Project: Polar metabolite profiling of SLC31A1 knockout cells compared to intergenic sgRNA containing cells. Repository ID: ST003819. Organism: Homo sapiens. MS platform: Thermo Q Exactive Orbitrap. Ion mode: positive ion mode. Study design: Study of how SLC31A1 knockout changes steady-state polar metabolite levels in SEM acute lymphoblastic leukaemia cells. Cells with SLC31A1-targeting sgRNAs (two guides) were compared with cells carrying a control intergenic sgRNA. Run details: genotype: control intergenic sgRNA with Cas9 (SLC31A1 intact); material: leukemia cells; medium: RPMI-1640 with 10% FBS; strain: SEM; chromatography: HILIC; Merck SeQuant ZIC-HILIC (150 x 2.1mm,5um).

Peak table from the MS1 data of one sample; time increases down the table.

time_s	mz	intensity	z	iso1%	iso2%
620	757.086	2.8e5	1	23	-
620	166.013	2.2e5	-	-	-
620	420.318	1.7e5	-	-	-
620	324.058	1.6e5	-	-	-
620	773.149	1.6e5	-	-	-
620	252.048	1.4e5	-	-	-
621	166.078	5.0e5	-	-	-
621	86.096	3.9e5	-	-	-
621	405.008	2.9e5	-	-	-
621	244.048	2.0e5	-	-	-
621	202.071	1.6e5	-	-	-
621	178.071	1.2e5	-	-	-
621	227.102	1.2e5	-	-	-
621	148.055	1.1e5	-	-	-
623	185.056	9.7e5	-	-	-
623	241.154	3.3e5	-	-	-
623	167.045	1.7e5	-	-	-
623	212.178	1.5e5	-	-	-
623	264.090	1.3e5	-	-	-
623	248.124	1.2e5	-	-	-
624	126.055	1.3e5	-	-	-
624	194.045	1.2e5	-	-	-
625	245.076	5.8e5	-	-	-
625	231.069	3.1e5	-	-	-
625	200.055	2.9e5	-	-	-
625	215.066	2.2e5	-	-	-
625	105.074	1.9e5	-	-	-
625	148.067	1.5e5	-	-	-
625	185.092	1.3e5	-	-	-
626	124.041	1.4e5	-	-	-
627	276.119	4.7e5	-	-	-
627	215.055	3.6e5	-	-	-
627	307.063	2.2e5	-	-	-
627	235.056	2.0e5	-	-	-
627	174.998	1.5e5	-	-	-
627	347.097	1.5e5	-	-	-
627	282.058	1.3e5	-	-	-
628	262.151	1.6e5	-	-	-
628	198.112	1.6e5	-	-	-
630	242.066	3.7e5	-	-	-
